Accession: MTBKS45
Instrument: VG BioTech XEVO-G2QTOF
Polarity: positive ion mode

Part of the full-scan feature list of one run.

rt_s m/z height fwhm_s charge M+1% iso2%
60 182.031 1.3e3 2 - - -
60 541.143 8.7e2 1 2 46 -
60 383.085 8.4e2 1 1 24 -
61 365.105 1.9e3 7 1 22 -
61 275.993 1.2e3 3 - - -
61 362.096 1.0e3 3 - - -
61 396.035 1.0e3 3 - - -
62 460.201 4.1e3 3 - - -
63 461.206 7.9e2 4 - - -
63 72.082 1.5e3 3 - - -
65 275.993 1.2e3 5 1 25 -
67 175.024 7.6e2 5 - - -
70 277.973 2.0e3 6 - - -
70 381.084 1.2e3 1 - - -
70 322.970 1.1e3 5 - - -
70 157.013 7.7e2 1 - - -
70 322.973 7.8e2 1 - - -
71 175.025 9.7e2 4 - - -
73 131.035 9.3e2 6 - - -
73 118.087 6.3e3 7 - - -
74 72.082 1.6e3 5 - - -
82 182.030 1.2e3 1 - - -
83 182.032 1.3e3 3 - - -
84 179.050 1.3e3 4 1 11 -
84 113.965 1.2e3 6 - - -
84 309.094 7.7e2 1 - - -
85 233.983 8.3e2 3 - - -
88 133.033 1.3e3 5 - - -
88 150.059 1.4e3 4 - - -
89 186.958 7.6e2 2 1 14 -
92 309.095 1.9e3 5 1 29 -
93 310.091 9.6e2 1 - - -
93 308.092 1.2e4 6 - - -
93 179.049 2.9e3 5 1 7 -
93 162.023 1.0e3 6 - - -
94 233.060 1.0e3 6 - - -
98 141.960 3.6e3 28 - - -
100 135.946 8.5e2 1 - - -
101 128.952 8.5e2 12 1 10 -
101 186.957 1.0e3 9 - - -
103 158.962 2.1e3 18 - - -
104 411.011 2.2e3 4 - - -
105 491.975 9.7e2 2 1 21 44
105 795.150 8.1e2 1 1 22 37
105 196.047 2.8e4 3 - - -
105 128.054 1.8e3 2 - - -
105 133.032 8.0e2 2 - - -
105 358.099 1.3e4 3 - - -
105 164.075 2.2e3 3 1 10 -
105 129.038 9.6e2 2 - - -
105 198.043 3.2e3 2 - - -
105 146.064 2.2e3 2 1 11 6
105 130.033 1.2e3 2 - - -
105 197.049 2.7e3 2 - - -
105 132.049 1.5e3 2 - - -
105 133.034 7.7e2 3 - - -
105 359.103 2.2e3 2 - - -
105 360.095 1.6e3 2 1 12 -
106 332.135 1.6e3 3 - - -
106 928.019 8.7e2 2 - - -
106 360.098 1.5e3 3 - - -
106 290.137 1.2e3 3 - - -
106 124.040 1.1e3 2 - - -
106 270.098 8.3e2 2 - - -
107 326.968 3.4e3 3 - - -
107 116.071 1.1e3 6 - - -
107 256.963 1.3e3 3 - - -
107 228.968 2.4e3 4 - - -
107 211.965 2.2e3 4 - - -
108 213.124 4.6e3 5 - - -
109 165.055 9.1e3 2 1 12 -
109 136.077 5.5e3 2 1 9 -
109 147.045 1.7e3 2 - - -
109 119.050 1.0e3 1 - - -
109 182.082 1.3e4 2 1 13 -
109 123.045 1.3e3 2 - - -
110 424.069 7.7e2 2 1 35 -
110 470.109 1.4e3 2 1 37 -
110 145.050 9.6e2 2 - - -
110 127.040 8.5e2 2 - - -
110 424.065 9.1e2 1 - - -
110 231.085 1.9e3 2 1 14 -
110 85.030 7.7e2 1 - - -
111 130.968 7.6e2 3 - - -
113 132.102 3.4e4 3 1 9 1
113 86.097 9.6e3 3 - - -
116 186.957 9.2e2 6 1 10 -
117 132.102 3.3e4 3 1 9 -
117 86.097 8.8e3 3 - - -
117 372.115 1.6e3 2 - - -
117 210.063 2.0e3 2 - - -
118 160.080 9.9e2 2 - - -
119 215.140 1.2e3 2 - - -
119 186.956 1.0e3 2 - - -
120 141.959 1.9e3 22 - - -
120 130.967 1.2e3 3 - - -
121 180.089 1.9e3 2 1 12 -
122 113.965 8.4e2 3 - - -
122 254.162 1.3e3 2 1 13 -
125 146.061 1.3e3 2 - - -
